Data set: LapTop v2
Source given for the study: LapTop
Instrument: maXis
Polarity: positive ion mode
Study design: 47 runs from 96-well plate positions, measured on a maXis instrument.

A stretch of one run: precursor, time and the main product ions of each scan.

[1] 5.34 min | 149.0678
# | m/z | norm. int.
1 | 78.0826 | 116
2 | 105.0333 | 999
3 | 106.0070 | 65
4 | 106.0349 | 115

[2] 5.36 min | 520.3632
# | m/z | norm. int.
1 | 123.0790 | 98
2 | 124.9993 | 216
3 | 166.0622 | 62
4 | 183.0991 | 82
5 | 184.0732 | 999
6 | 338.1051 | 64
7 | 418.2674 | 72
8 | 501.3193 | 93
9 | 517.3140 | 85
10 | 518.3147 | 94

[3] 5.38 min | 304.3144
# | m/z | norm. int.
1 | 91.0543 | 672
2 | 92.0555 | 50
3 | 93.0530 | 49
4 | 107.0950 | 50
5 | 135.0632 | 67
6 | 163.1156 | 58
7 | 199.1452 | 50
8 | 212.2380 | 999
9 | 213.2413 | 215
10 | 226.1553 | 53

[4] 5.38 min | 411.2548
# | m/z | norm. int.
1 | 149.1423 | 655
2 | 183.1126 | 642
3 | 188.0674 | 642
4 | 201.1505 | 630
5 | 201.1605 | 666
6 | 226.1015 | 690
7 | 260.9890 | 655
8 | 269.1083 | 655
9 | 287.1067 | 999
10 | 409.2674 | 999

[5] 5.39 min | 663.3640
# | m/z | norm. int.
1 | 167.1094 | 225
2 | 177.1292 | 253
3 | 249.1082 | 999
4 | 347.1836 | 243
5 | 361.2132 | 281
6 | 437.2122 | 250
7 | 439.2268 | 302
8 | 475.2296 | 829
9 | 476.2235 | 418
10 | 661.4078 | 581

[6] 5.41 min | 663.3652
# | m/z | norm. int.
1 | 123.1177 | 599
2 | 125.0993 | 510
3 | 132.0862 | 468
4 | 149.0962 | 427
5 | 175.1075 | 416
6 | 339.2544 | 510
7 | 351.2059 | 510
8 | 361.2465 | 432
9 | 437.2093 | 468
10 | 661.3986 | 999

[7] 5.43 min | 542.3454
# | m/z | norm. int.
1 | 104.1094 | 289
2 | 107.0868 | 325
3 | 131.0864 | 246
4 | 146.9810 | 228
5 | 177.1636 | 226
6 | 184.0743 | 183
7 | 277.2130 | 198
8 | 337.2713 | 264
9 | 483.2487 | 999
10 | 484.2438 | 520

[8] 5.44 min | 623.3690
# | m/z | norm. int.
1 | 155.1417 | 656
2 | 211.0943 | 617
3 | 267.1551 | 717
4 | 339.2581 | 633
5 | 435.2271 | 763
6 | 437.2124 | 755
7 | 620.3915 | 999
8 | 621.3584 | 717
9 | 621.3909 | 976
10 | 621.4271 | 663

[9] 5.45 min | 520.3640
# | m/z | norm. int.
1 | 98.9855 | 74
2 | 104.1068 | 223
3 | 124.9989 | 212
4 | 166.0598 | 67
5 | 184.0734 | 999
6 | 185.0749 | 78
7 | 337.2722 | 32
8 | 502.3284 | 31
9 | 517.3160 | 77
10 | 518.3184 | 51

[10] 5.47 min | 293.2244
# | m/z | norm. int.
1 | 95.0483 | 195
2 | 105.0709 | 334
3 | 108.0569 | 448
4 | 109.0656 | 220
5 | 121.1037 | 290
6 | 133.0895 | 195
7 | 151.0695 | 198
8 | 151.1099 | 999
9 | 152.1174 | 470
10 | 183.1235 | 228

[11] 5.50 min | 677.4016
# | m/z | norm. int.
1 | 107.0850 | 328
2 | 125.0925 | 332
3 | 179.0665 | 300
4 | 189.1252 | 466
5 | 217.1250 | 321
6 | 349.2020 | 399
7 | 437.2636 | 357
8 | 515.3172 | 999
9 | 674.3771 | 452
10 | 675.4125 | 332

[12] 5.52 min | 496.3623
# | m/z | norm. int.
1 | 95.0450 | 65
2 | 98.9855 | 76
3 | 125.0000 | 408
4 | 127.0417 | 72
5 | 133.1013 | 62
6 | 139.1120 | 99
7 | 184.0730 | 999
8 | 185.0732 | 81
9 | 217.1876 | 60
10 | 494.3285 | 91

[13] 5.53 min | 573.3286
# | m/z | norm. int.
1 | 98.9845 | 119
2 | 125.0917 | 92
3 | 155.0094 | 127
4 | 172.1153 | 84
5 | 231.1195 | 78
6 | 239.2375 | 135
7 | 313.2734 | 999
8 | 314.2787 | 158
9 | 333.2087 | 98
10 | 571.3242 | 79

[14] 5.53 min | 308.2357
# | m/z | norm. int.
1 | 96.0597 | 151
2 | 109.0630 | 181
3 | 156.0892 | 178
4 | 164.1070 | 999
5 | 177.8338 | 154
6 | 192.1398 | 248
7 | 201.1594 | 181
8 | 262.0983 | 154
9 | 288.2065 | 498
10 | 306.1987 | 178

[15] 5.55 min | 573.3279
# | m/z | norm. int.
1 | 98.9831 | 201
2 | 107.0874 | 141
3 | 135.1164 | 134
4 | 313.2721 | 999
5 | 314.2792 | 308
6 | 331.1959 | 133
7 | 333.2097 | 131
8 | 361.1971 | 271
9 | 461.2539 | 156
10 | 571.3602 | 179

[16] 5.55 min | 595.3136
# | m/z | norm. int.
1 | 109.1036 | 367
2 | 165.0847 | 310
3 | 189.1282 | 392
4 | 275.1257 | 640
5 | 313.2699 | 640
6 | 314.2663 | 371
7 | 365.2182 | 268
8 | 575.3130 | 409
9 | 592.3193 | 293
10 | 593.3395 | 999

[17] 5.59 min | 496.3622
# | m/z | norm. int.
1 | 104.1059 | 108
2 | 124.9994 | 267
3 | 166.0623 | 62
4 | 184.0741 | 999
5 | 185.0751 | 137
6 | 186.0754 | 35
7 | 313.2755 | 57
8 | 419.2471 | 34
9 | 478.3293 | 57
10 | 479.3348 | 44

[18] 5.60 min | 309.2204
# | m/z | norm. int.
1 | 111.8732 | 83
2 | 118.1543 | 76
3 | 123.0455 | 207
4 | 123.0966 | 85
5 | 124.0497 | 79
6 | 147.8869 | 79
7 | 156.0966 | 85
8 | 165.0928 | 114
9 | 193.1227 | 999
10 | 194.1272 | 112

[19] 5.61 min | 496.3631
# | m/z | norm. int.
1 | 98.9834 | 41
2 | 104.1074 | 159
3 | 125.0001 | 307
4 | 166.0625 | 41
5 | 184.0735 | 999
6 | 185.0767 | 49
7 | 258.1104 | 22
8 | 313.2731 | 39
9 | 478.3306 | 28

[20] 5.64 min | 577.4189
# | m/z | norm. int.
1 | 171.1020 | 506
2 | 261.1109 | 817
3 | 262.1821 | 481
4 | 277.1780 | 488
5 | 293.2116 | 542
6 | 307.0867 | 506
7 | 362.1993 | 493
8 | 377.1945 | 481
9 | 557.3032 | 457
10 | 575.3200 | 999

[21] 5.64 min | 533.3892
# | m/z | norm. int.
1 | 135.0817 | 228
2 | 146.0475 | 178
3 | 227.1261 | 235
4 | 261.1088 | 195
5 | 291.2049 | 232
6 | 393.9608 | 168
7 | 415.2819 | 173
8 | 517.3569 | 193
9 | 530.3314 | 176
10 | 531.3657 | 999

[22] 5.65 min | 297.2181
# | m/z | norm. int.
1 | 108.0788 | 364
2 | 131.0855 | 407
3 | 158.1894 | 999
4 | 161.1355 | 378
5 | 168.0232 | 364
6 | 178.0089 | 364
7 | 181.0838 | 350
8 | 184.2108 | 342
9 | 186.2201 | 557
10 | 215.1790 | 350

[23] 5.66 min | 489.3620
# | m/z | norm. int.
1 | 107.0867 | 757
2 | 119.0834 | 810
3 | 130.8831 | 662
4 | 171.0959 | 999
5 | 235.1274 | 704
6 | 252.1216 | 631
7 | 307.1774 | 673
8 | 333.1940 | 820
9 | 335.2185 | 631
10 | 487.3019 | 873

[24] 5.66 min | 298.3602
# | m/z | norm. int.
1 | 61.8878 | 410
2 | 108.0520 | 304
3 | 159.1898 | 318
4 | 163.1105 | 324
5 | 169.1748 | 324
6 | 184.1932 | 318
7 | 186.2194 | 999
8 | 187.2229 | 364
9 | 226.0805 | 410
10 | 271.0658 | 337

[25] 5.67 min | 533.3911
# | m/z | norm. int.
1 | 97.0994 | 489
2 | 107.0867 | 311
3 | 147.1189 | 253
4 | 189.1133 | 293
5 | 245.1412 | 348
6 | 249.1560 | 243
7 | 251.1228 | 438
8 | 456.2696 | 311
9 | 513.3116 | 351
10 | 531.3649 | 999

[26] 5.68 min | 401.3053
# | m/z | norm. int.
1 | 105.0367 | 156
2 | 132.1486 | 137
3 | 155.1242 | 143
4 | 183.1044 | 143
5 | 225.1008 | 170
6 | 251.1509 | 151
7 | 283.2633 | 999
8 | 284.2629 | 218
9 | 395.9526 | 164
10 | 399.3192 | 143

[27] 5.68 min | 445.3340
# | m/z | norm. int.
1 | 107.0847 | 575
2 | 133.1082 | 651
3 | 138.0586 | 575
4 | 144.0453 | 619
5 | 183.1233 | 586
6 | 211.2070 | 999
7 | 275.1671 | 630
8 | 340.1227 | 597
9 | 349.2119 | 651
10 | 443.2700 | 597

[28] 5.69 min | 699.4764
# | m/z | norm. int.
1 | 197.0895 | 332
2 | 209.0939 | 318
3 | 219.1405 | 322
4 | 436.3318 | 342
5 | 493.3144 | 366
6 | 511.3387 | 999
7 | 681.4312 | 472
8 | 682.4270 | 373
9 | 683.4388 | 434
10 | 697.4261 | 670

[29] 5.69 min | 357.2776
# | m/z | norm. int.
1 | 93.0740 | 709
2 | 100.0451 | 709
3 | 151.1549 | 709
4 | 171.0994 | 919
5 | 181.0651 | 999
6 | 231.2798 | 709
7 | 245.2198 | 935
8 | 269.1417 | 854
9 | 302.1306 | 999
10 | 335.0987 | 838

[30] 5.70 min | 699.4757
# | m/z | norm. int.
1 | 109.0984 | 447
2 | 125.0944 | 578
3 | 227.1266 | 416
4 | 258.1567 | 407
5 | 417.3240 | 385
6 | 419.3336 | 447
7 | 511.3418 | 999
8 | 681.4388 | 705
9 | 696.3940 | 486
10 | 697.4163 | 644

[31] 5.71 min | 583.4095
# | m/z | norm. int.
1 | 99.0452 | 552
2 | 107.0863 | 571
3 | 119.0813 | 800
4 | 147.1150 | 638
5 | 245.1004 | 590
6 | 245.1338 | 780
7 | 325.1486 | 590
8 | 339.2486 | 999
9 | 581.2739 | 562
10 | 581.3638 | 809

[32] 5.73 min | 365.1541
# | m/z | norm. int.
1 | 103.0510 | 881
2 | 105.0287 | 881
3 | 121.0227 | 837
4 | 147.0032 | 823
5 | 153.0952 | 735
6 | 156.0695 | 823
7 | 163.0802 | 823
8 | 220.1428 | 720
9 | 309.1640 | 999
10 | 363.2104 | 705

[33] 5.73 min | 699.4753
# | m/z | norm. int.
1 | 107.0838 | 468
2 | 163.0755 | 427
3 | 361.1961 | 999
4 | 365.1372 | 629
5 | 373.2106 | 407
6 | 511.3339 | 472
7 | 679.4188 | 399
8 | 681.4417 | 661
9 | 696.4034 | 479
10 | 697.4141 | 891

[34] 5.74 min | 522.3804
# | m/z | norm. int.
1 | 99.0393 | 93
2 | 104.1068 | 190
3 | 124.9993 | 205
4 | 133.1045 | 92
5 | 165.0874 | 103
6 | 166.0619 | 140
7 | 184.0730 | 999
8 | 185.0754 | 103
9 | 519.3180 | 85
10 | 519.3656 | 105

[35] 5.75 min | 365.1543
# | m/z | norm. int.
1 | 105.0350 | 999
2 | 117.0718 | 385
3 | 143.0829 | 335
4 | 145.0664 | 335
5 | 151.0378 | 350
6 | 163.0726 | 385
7 | 201.1484 | 328
8 | 203.0850 | 328
9 | 208.1639 | 328
10 | 282.1116 | 328

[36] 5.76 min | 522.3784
# | m/z | norm. int.
1 | 95.0510 | 127
2 | 109.1015 | 118
3 | 124.9984 | 190
4 | 166.0668 | 123
5 | 184.0738 | 999
6 | 281.1738 | 127
7 | 365.1384 | 154
8 | 479.2391 | 118
9 | 519.3229 | 262
10 | 520.3322 | 119

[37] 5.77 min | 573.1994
# | m/z | norm. int.
1 | 111.0828 | 446
2 | 171.1010 | 586
3 | 233.0761 | 999
4 | 350.2425 | 440
5 | 366.1530 | 599
6 | 451.1361 | 619
7 | 513.3550 | 613
8 | 570.3777 | 519
9 | 571.3234 | 666
10 | 571.3588 | 886

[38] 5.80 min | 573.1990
# | m/z | norm. int.
1 | 213.1335 | 471
2 | 233.0801 | 999
3 | 303.1481 | 789
4 | 305.2064 | 547
5 | 319.1691 | 509
6 | 381.0885 | 433
7 | 382.0893 | 433
8 | 385.2267 | 623
9 | 515.3524 | 777
10 | 559.3232 | 623

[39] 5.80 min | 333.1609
# | m/z | norm. int.
1 | 91.0546 | 510
2 | 120.0861 | 150
3 | 128.0638 | 137
4 | 134.0254 | 140
5 | 149.1278 | 166
6 | 159.1226 | 137
7 | 240.2684 | 999
8 | 241.2688 | 282
9 | 266.1514 | 142
10 | 331.2371 | 164

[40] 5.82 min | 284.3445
# | m/z | norm. int.
1 | 106.0685 | 925
2 | 142.0902 | 814
3 | 148.0152 | 814
4 | 157.1071 | 814
5 | 161.1331 | 796
6 | 162.0052 | 943
7 | 201.0919 | 814
8 | 218.1296 | 999
9 | 227.9893 | 999
10 | 231.9670 | 943

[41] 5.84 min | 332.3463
# | m/z | norm. int.
1 | 91.0536 | 314
2 | 92.0638 | 59
3 | 105.0286 | 57
4 | 218.1501 | 53
5 | 240.2693 | 999
6 | 241.2729 | 269
7 | 242.2778 | 63
8 | 249.0997 | 52
9 | 259.0682 | 54
10 | 329.9534 | 48

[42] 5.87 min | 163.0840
# | m/z | norm. int.
1 | 48.9087 | 54
2 | 62.9042 | 80
3 | 62.9752 | 90
4 | 101.1041 | 100
5 | 105.0325 | 999
6 | 106.0460 | 101
7 | 145.0591 | 59
8 | 163.0807 | 72

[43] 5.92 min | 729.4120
# | m/z | norm. int.
1 | 105.0313 | 163
2 | 157.0825 | 460
3 | 184.0737 | 216
4 | 227.1289 | 271
5 | 365.1359 | 309
6 | 387.2503 | 166
7 | 469.3523 | 999
8 | 470.3551 | 407
9 | 725.4153 | 160
10 | 727.4453 | 251

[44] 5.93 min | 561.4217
# | m/z | norm. int.
1 | 107.0840 | 756
2 | 157.0971 | 722
3 | 159.1225 | 635
4 | 246.1343 | 600
5 | 291.1576 | 713
6 | 293.2038 | 704
7 | 365.1363 | 956
8 | 375.2210 | 565
9 | 545.3586 | 582
10 | 559.3574 | 999

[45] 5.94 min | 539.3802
# | m/z | norm. int.
1 | 105.0673 | 225
2 | 131.0901 | 261
3 | 147.1227 | 209
4 | 165.0933 | 288
5 | 171.0787 | 213
6 | 209.0825 | 359
7 | 293.2141 | 351
8 | 365.1454 | 576
9 | 422.9699 | 237
10 | 537.3438 | 999

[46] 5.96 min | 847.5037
# | m/z | norm. int.
1 | 171.1002 | 257
2 | 293.1699 | 186
3 | 347.0931 | 237
4 | 405.1411 | 234
5 | 429.1718 | 669
6 | 497.3101 | 299
7 | 591.2209 | 718
8 | 592.2256 | 459
9 | 659.3562 | 697
10 | 685.4155 | 999

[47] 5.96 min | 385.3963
# | m/z | norm. int.
1 | 95.0859 | 64
2 | 112.9918 | 56
3 | 130.0699 | 63
4 | 159.0874 | 63
5 | 203.0396 | 58
6 | 227.9563 | 57
7 | 324.3253 | 999
8 | 324.3759 | 115
9 | 325.3291 | 311
10 | 326.3239 | 78

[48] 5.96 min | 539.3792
# | m/z | norm. int.
1 | 149.0913 | 154
2 | 181.1256 | 114
3 | 189.2119 | 120
4 | 207.1032 | 160
5 | 267.1221 | 192
6 | 267.1547 | 126
7 | 294.2161 | 138
8 | 295.1924 | 124
9 | 519.3284 | 174
10 | 537.3373 | 999

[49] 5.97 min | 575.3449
# | m/z | norm. int.
1 | 184.0881 | 480
2 | 227.1303 | 723
3 | 261.1080 | 662
4 | 293.2095 | 480
5 | 331.1873 | 797
6 | 365.1351 | 682
7 | 391.2044 | 716
8 | 573.3223 | 959
9 | 573.3588 | 925
10 | 573.4037 | 999

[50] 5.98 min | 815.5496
# | m/z | norm. int.
1 | 155.0724 | 382
2 | 214.1158 | 386
3 | 271.1536 | 422
4 | 443.2144 | 472
5 | 461.2599 | 497
6 | 469.2851 | 376
7 | 503.2783 | 382
8 | 505.3202 | 382
9 | 552.3153 | 442
10 | 729.4064 | 999

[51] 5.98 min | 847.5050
# | m/z | norm. int.
1 | 153.0920 | 654
2 | 227.1243 | 895
3 | 243.0860 | 549
4 | 347.0901 | 575
5 | 429.1664 | 769
6 | 430.1739 | 712
7 | 591.2301 | 664
8 | 659.3727 | 612
9 | 808.0001 | 523
10 | 845.5017 | 999

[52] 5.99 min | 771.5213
# | m/z | norm. int.
1 | 105.0693 | 641
2 | 121.0634 | 610
3 | 155.0721 | 709
4 | 183.1024 | 524
5 | 227.1284 | 999
6 | 246.1077 | 617
7 | 315.1806 | 697
8 | 435.2216 | 580
9 | 507.2812 | 629
10 | 685.3787 | 691

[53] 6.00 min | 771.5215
# | m/z | norm. int.
1 | 107.0855 | 372
2 | 127.0383 | 353
3 | 155.0648 | 376
4 | 199.0938 | 357
5 | 200.1048 | 315
6 | 227.1305 | 494
7 | 478.2750 | 319
8 | 685.3776 | 999
9 | 768.4843 | 441
10 | 769.4095 | 334

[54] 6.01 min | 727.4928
# | m/z | norm. int.
1 | 119.0856 | 314
2 | 155.0689 | 391
3 | 170.0891 | 331
4 | 227.1283 | 925
5 | 289.1813 | 307
6 | 347.1737 | 327
7 | 641.3466 | 685
8 | 724.4239 | 391
9 | 725.4349 | 999
10 | 725.4956 | 391

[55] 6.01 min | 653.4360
# | m/z | norm. int.
1 | 104.1064 | 74
2 | 124.9989 | 212
3 | 166.0630 | 67
4 | 184.0733 | 999
5 | 185.0770 | 84
6 | 225.1218 | 67
7 | 465.3005 | 153
8 | 650.4492 | 103
9 | 651.4146 | 179
10 | 651.9274 | 117

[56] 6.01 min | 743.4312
# | m/z | norm. int.
1 | 97.1016 | 87
2 | 125.0955 | 137
3 | 171.1017 | 222
4 | 227.1280 | 106
5 | 239.2383 | 85
6 | 313.2716 | 69
7 | 403.2791 | 52
8 | 483.3669 | 999
9 | 484.3689 | 274
10 | 485.3718 | 76

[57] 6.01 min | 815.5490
# | m/z | norm. int.
1 | 171.1099 | 903
2 | 184.0738 | 999
3 | 199.0937 | 807
4 | 445.2696 | 730
5 | 503.3262 | 989
6 | 521.3422 | 701
7 | 539.3377 | 788
8 | 551.3140 | 758
9 | 631.3652 | 682
10 | 813.4733 | 758

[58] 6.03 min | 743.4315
# | m/z | norm. int.
1 | 95.0834 | 50
2 | 125.0958 | 132
3 | 171.1013 | 260
4 | 227.1274 | 178
5 | 239.2378 | 48
6 | 313.2738 | 105
7 | 483.3677 | 999
8 | 484.3708 | 292
9 | 485.3751 | 49
10 | 743.4276 | 79

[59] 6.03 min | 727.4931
# | m/z | norm. int.
1 | 111.0407 | 608
2 | 127.0344 | 443
3 | 139.0746 | 476
4 | 184.0730 | 599
5 | 227.1297 | 721
6 | 267.1157 | 438
7 | 365.1395 | 636
8 | 383.2007 | 905
9 | 641.3525 | 910
10 | 725.4341 | 999

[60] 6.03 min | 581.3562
# | m/z | norm. int.
1 | 211.0954 | 47
2 | 283.2234 | 39
3 | 301.1408 | 999
4 | 302.1446 | 200
5 | 303.1464 | 38
6 | 371.2363 | 42
7 | 393.2246 | 94
8 | 437.2154 | 45
9 | 578.3674 | 34
10 | 579.3166 | 93

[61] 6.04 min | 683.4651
# | m/z | norm. int.
1 | 155.0667 | 549
2 | 184.0715 | 475
3 | 243.1226 | 382
4 | 331.1728 | 434
5 | 419.2267 | 518
6 | 597.3235 | 999
7 | 598.3257 | 583
8 | 680.4277 | 394
9 | 681.3786 | 394
10 | 681.4280 | 729

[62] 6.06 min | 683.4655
# | m/z | norm. int.
1 | 111.0395 | 480
2 | 125.0993 | 457
3 | 155.0674 | 732
4 | 199.0950 | 461
5 | 262.1083 | 575
6 | 365.1884 | 495
7 | 389.2744 | 537
8 | 419.2282 | 704
9 | 597.3289 | 999
10 | 681.4249 | 970

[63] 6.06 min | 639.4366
# | m/z | norm. int.
1 | 111.0421 | 91
2 | 112.0511 | 85
3 | 155.0656 | 137
4 | 184.0739 | 999
5 | 185.0800 | 91
6 | 197.1308 | 103
7 | 365.1359 | 418
8 | 375.2001 | 90
9 | 553.2933 | 177
10 | 554.2980 | 106

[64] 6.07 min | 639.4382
# | m/z | norm. int.
1 | 125.0000 | 97
2 | 127.0365 | 102
3 | 184.0728 | 999
4 | 232.0943 | 102
5 | 341.1997 | 86
6 | 365.1346 | 342
7 | 375.2004 | 100
8 | 391.1895 | 85
9 | 553.2867 | 114
10 | 637.3812 | 117

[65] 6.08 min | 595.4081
# | m/z | norm. int.
1 | 127.0362 | 195
2 | 171.0640 | 214
3 | 243.1182 | 195
4 | 301.1429 | 607
5 | 317.2088 | 243
6 | 319.2243 | 999
7 | 320.2284 | 211
8 | 331.1720 | 328
9 | 509.2685 | 524
10 | 593.3577 | 426

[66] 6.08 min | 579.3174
# | m/z | norm. int.
1 | 125.0539 | 322
2 | 287.1978 | 315
3 | 301.1434 | 999
4 | 302.1391 | 411
5 | 365.1327 | 273
6 | 576.2957 | 421
7 | 576.4208 | 708
8 | 577.2858 | 347
9 | 577.3265 | 301
10 | 577.3685 | 337

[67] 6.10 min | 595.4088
# | m/z | norm. int.
1 | 141.0531 | 270
2 | 145.1022 | 304
3 | 200.1018 | 263
4 | 243.1214 | 300
5 | 319.2266 | 378
6 | 469.2349 | 263
7 | 509.2661 | 739
8 | 517.3741 | 334
9 | 592.4073 | 263
10 | 593.3516 | 999

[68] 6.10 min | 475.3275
# | m/z | norm. int.
1 | 175.0893 | 186
2 | 175.8796 | 177
3 | 193.1187 | 273
4 | 213.1449 | 171
5 | 319.2278 | 324
6 | 358.2705 | 177
7 | 394.3321 | 186
8 | 457.3351 | 228
9 | 473.2831 | 357
10 | 473.3441 | 999

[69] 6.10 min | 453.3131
# | m/z | norm. int.
1 | 109.1047 | 302
2 | 125.0948 | 363
3 | 148.1240 | 283
4 | 233.9215 | 339
5 | 321.2390 | 306
6 | 425.2099 | 292
7 | 425.7473 | 288
8 | 450.2903 | 396
9 | 451.2630 | 302
10 | 451.3048 | 999

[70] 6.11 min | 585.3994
# | m/z | norm. int.
1 | 97.1073 | 455
2 | 125.0965 | 586
3 | 225.1589 | 613
4 | 283.1394 | 524
5 | 301.1415 | 538
6 | 302.1373 | 572
7 | 319.2256 | 813
8 | 383.2943 | 723
9 | 582.3962 | 475
10 | 583.3691 | 999

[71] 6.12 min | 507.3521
# | m/z | norm. int.
1 | 133.0854 | 260
2 | 155.0723 | 287
3 | 171.0624 | 273
4 | 259.1098 | 246
5 | 289.1634 | 297
6 | 293.2107 | 297
7 | 369.1050 | 223
8 | 421.2214 | 999
9 | 505.3068 | 304
10 | 505.3457 | 341

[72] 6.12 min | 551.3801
# | m/z | norm. int.
1 | 127.0378 | 602
2 | 199.0936 | 345
3 | 227.1344 | 349
4 | 271.1489 | 313
5 | 287.1573 | 341
6 | 288.1544 | 317
7 | 339.2452 | 385
8 | 353.1827 | 309
9 | 425.2114 | 285
10 | 549.3494 | 999

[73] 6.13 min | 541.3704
# | m/z | norm. int.
1 | 212.1590 | 139
2 | 227.1264 | 102
3 | 329.2070 | 255
4 | 419.2382 | 102
5 | 429.2560 | 101
6 | 445.3220 | 114
7 | 522.3416 | 167
8 | 538.3452 | 363
9 | 539.3515 | 999
10 | 539.4290 | 114

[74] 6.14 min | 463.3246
# | m/z | norm. int.
1 | 142.0656 | 478
2 | 209.1832 | 478
3 | 243.1234 | 504
4 | 250.1271 | 546
5 | 293.1699 | 999
6 | 321.1914 | 768
7 | 333.2074 | 623
8 | 337.1586 | 973
9 | 377.1916 | 777
10 | 390.2361 | 589

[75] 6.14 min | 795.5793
# | m/z | norm. int.
1 | 157.1046 | 550
2 | 161.1331 | 597
3 | 184.0728 | 999
4 | 227.1284 | 563
5 | 319.2211 | 603
6 | 329.2242 | 503
7 | 792.4758 | 469
8 | 793.4658 | 751
9 | 793.4808 | 624
10 | 793.4920 | 496

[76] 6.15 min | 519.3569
# | m/z | norm. int.
1 | 97.0995 | 361
2 | 171.1013 | 552
3 | 219.2101 | 304
4 | 227.1308 | 829
5 | 245.1348 | 574
6 | 311.2618 | 393
7 | 369.2655 | 347
8 | 481.3529 | 783
9 | 482.3499 | 425
10 | 517.3680 | 999

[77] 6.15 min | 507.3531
# | m/z | norm. int.
1 | 101.0982 | 517
2 | 109.1026 | 885
3 | 127.0396 | 587
4 | 133.9954 | 517
5 | 190.1238 | 517
6 | 381.1833 | 683
7 | 421.2073 | 771
8 | 422.2208 | 692
9 | 475.8060 | 596
10 | 505.3193 | 999

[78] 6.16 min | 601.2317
# | m/z | norm. int.
1 | 105.0324 | 364
2 | 231.0603 | 112
3 | 233.0781 | 999
4 | 319.2245 | 120
5 | 381.0952 | 734
6 | 382.0975 | 452
7 | 479.1662 | 355
8 | 480.1698 | 153
9 | 563.3528 | 120
10 | 599.3818 | 178

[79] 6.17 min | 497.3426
# | m/z | norm. int.
1 | 109.0674 | 365
2 | 109.1032 | 395
3 | 124.0827 | 383
4 | 135.1210 | 371
5 | 171.1012 | 706
6 | 217.1967 | 383
7 | 494.3065 | 527
8 | 494.8137 | 473
9 | 495.2726 | 550
10 | 495.3320 | 999

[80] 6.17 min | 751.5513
# | m/z | norm. int.
1 | 125.0940 | 301
2 | 227.1179 | 227
3 | 251.1266 | 298
4 | 349.1828 | 283
5 | 581.7526 | 248
6 | 690.2783 | 227
7 | 692.9059 | 223
8 | 715.4199 | 248
9 | 749.4370 | 999
10 | 749.4907 | 383

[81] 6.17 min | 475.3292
# | m/z | norm. int.
1 | 95.0840 | 431
2 | 109.0745 | 304
3 | 149.1383 | 323
4 | 155.1081 | 299
5 | 161.1307 | 529
6 | 281.1272 | 289
7 | 431.7717 | 289
8 | 472.2822 | 436
9 | 473.2961 | 553
10 | 473.3419 | 999

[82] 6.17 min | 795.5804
# | m/z | norm. int.
1 | 127.1091 | 726
2 | 177.1241 | 609
3 | 181.1215 | 999
4 | 249.1078 | 585
5 | 408.1983 | 655
6 | 479.2697 | 546
7 | 591.3849 | 601
8 | 681.4377 | 702
9 | 792.4680 | 585
10 | 793.4819 | 710

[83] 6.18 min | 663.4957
# | m/z | norm. int.
1 | 97.0643 | 89
2 | 154.0879 | 97
3 | 184.0725 | 999
4 | 185.0728 | 117
5 | 365.1360 | 141
6 | 366.1339 | 96
7 | 403.2430 | 122
8 | 502.3043 | 94
9 | 661.3979 | 196
10 | 661.4476 | 151

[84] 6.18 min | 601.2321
# | m/z | norm. int.
1 | 105.0337 | 138
2 | 131.0847 | 71
3 | 229.1560 | 76
4 | 233.0786 | 999
5 | 234.0799 | 71
6 | 261.1107 | 84
7 | 381.0937 | 513
8 | 382.0950 | 253
9 | 479.1667 | 441
10 | 480.1692 | 262

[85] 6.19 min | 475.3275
# | m/z | norm. int.
1 | 121.1059 | 147
2 | 133.0868 | 225
3 | 163.1158 | 164
4 | 188.1112 | 168
5 | 221.1606 | 157
6 | 315.2981 | 190
7 | 373.7195 | 154
8 | 419.2852 | 145
9 | 473.2943 | 327
10 | 473.3435 | 999

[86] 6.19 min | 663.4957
# | m/z | norm. int.
1 | 127.0352 | 148
2 | 154.0871 | 145
3 | 159.1180 | 166
4 | 184.0739 | 999
5 | 191.1068 | 186
6 | 365.1361 | 158
7 | 365.2706 | 157
8 | 407.3109 | 173
9 | 661.4142 | 313
10 | 661.4330 | 369

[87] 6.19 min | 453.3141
# | m/z | norm. int.
1 | 109.0653 | 696
2 | 117.0740 | 658
3 | 177.1113 | 759
4 | 197.1112 | 658
5 | 199.1014 | 683
6 | 357.2440 | 847
7 | 369.4263 | 708
8 | 421.1033 | 658
9 | 450.3006 | 999
10 | 451.3052 | 986

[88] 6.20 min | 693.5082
# | m/z | norm. int.
1 | 107.0889 | 382
2 | 121.1002 | 382
3 | 171.1246 | 403
4 | 184.0728 | 999
5 | 293.2134 | 479
6 | 297.8259 | 332
7 | 365.1313 | 529
8 | 563.3456 | 328
9 | 691.3676 | 529
10 | 691.4241 | 412

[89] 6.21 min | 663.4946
# | m/z | norm. int.
1 | 93.0722 | 310
2 | 169.0897 | 277
3 | 184.0744 | 999
4 | 271.1577 | 339
5 | 305.1804 | 353
6 | 365.1364 | 353
7 | 366.1379 | 317
8 | 435.2788 | 317
9 | 547.3574 | 306
10 | 661.4121 | 601

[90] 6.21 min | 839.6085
# | m/z | norm. int.
1 | 123.0823 | 533
2 | 184.0689 | 999
3 | 223.1065 | 478
4 | 227.1271 | 732
5 | 245.1442 | 684
6 | 329.2009 | 448
7 | 367.2796 | 472
8 | 511.3428 | 442
9 | 837.5148 | 654
10 | 837.6151 | 460

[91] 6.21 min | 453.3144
# | m/z | norm. int.
1 | 98.9760 | 372
2 | 123.1232 | 422
3 | 217.0824 | 372
4 | 252.1566 | 391
5 | 293.2163 | 565
6 | 301.2881 | 379
7 | 365.2033 | 379
8 | 450.2873 | 620
9 | 451.2671 | 726
10 | 451.3020 | 999

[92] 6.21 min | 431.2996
# | m/z | norm. int.
1 | 100.0731 | 160
2 | 149.1351 | 251
3 | 159.1226 | 163
4 | 187.1577 | 177
5 | 209.1602 | 168
6 | 305.1387 | 185
7 | 417.7635 | 166
8 | 429.2689 | 199
9 | 429.3201 | 999
10 | 429.3789 | 163

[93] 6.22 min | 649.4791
# | m/z | norm. int.
1 | 46.0533 | 342
2 | 168.0930 | 365
3 | 181.0974 | 337
4 | 220.0723 | 354
5 | 227.1284 | 398
6 | 377.2062 | 494
7 | 489.2833 | 522
8 | 587.3825 | 348
9 | 631.4243 | 427
10 | 647.4075 | 999

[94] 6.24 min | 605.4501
# | m/z | norm. int.
1 | 109.0611 | 275
2 | 175.1130 | 317
3 | 237.2700 | 259
4 | 243.0915 | 271
5 | 343.2234 | 259
6 | 407.2385 | 358
7 | 427.3492 | 321
8 | 513.3727 | 304
9 | 603.3499 | 317
10 | 603.3815 | 999

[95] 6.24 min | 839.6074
# | m/z | norm. int.
1 | 125.0971 | 592
2 | 151.1201 | 675
3 | 221.1179 | 490
4 | 277.1885 | 547
5 | 541.3122 | 668
6 | 601.3438 | 573
7 | 682.3730 | 522
8 | 836.5372 | 636
9 | 837.4938 | 643
10 | 837.5434 | 999

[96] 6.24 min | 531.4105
# | m/z | norm. int.
1 | 160.9918 | 356
2 | 192.1115 | 329
3 | 226.2213 | 303
4 | 249.1450 | 399
5 | 291.1678 | 308
6 | 393.1721 | 308
7 | 409.7639 | 383
8 | 413.2740 | 430
9 | 528.3333 | 383
10 | 529.3567 | 999

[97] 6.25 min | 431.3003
# | m/z | norm. int.
1 | 185.1283 | 491
2 | 221.2273 | 427
3 | 257.1896 | 450
4 | 393.3508 | 619
5 | 411.3611 | 999
6 | 412.3654 | 409
7 | 415.2716 | 415
8 | 429.2664 | 543
9 | 429.3180 | 444
10 | 429.3667 | 538

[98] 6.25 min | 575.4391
# | m/z | norm. int.
1 | 139.1098 | 500
2 | 165.0599 | 390
3 | 188.1111 | 404
4 | 195.1164 | 458
5 | 233.1255 | 404
6 | 263.2245 | 472
7 | 339.2581 | 520
8 | 517.3669 | 424
9 | 573.3307 | 787
10 | 573.3947 | 999

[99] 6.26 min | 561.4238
# | m/z | norm. int.
1 | 167.1532 | 427
2 | 171.1230 | 455
3 | 260.1705 | 551
4 | 261.1080 | 496
5 | 321.1665 | 462
6 | 321.2338 | 551
7 | 337.1968 | 482
8 | 341.2242 | 420
9 | 464.0378 | 441
10 | 559.3413 | 999

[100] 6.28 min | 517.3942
# | m/z | norm. int.
1 | 123.1166 | 420
2 | 159.1176 | 448
3 | 197.0099 | 318
4 | 221.1623 | 346
5 | 225.1071 | 323
6 | 275.1675 | 414
7 | 321.0348 | 318
8 | 336.1776 | 306
9 | 514.3600 | 596
10 | 515.3676 | 999
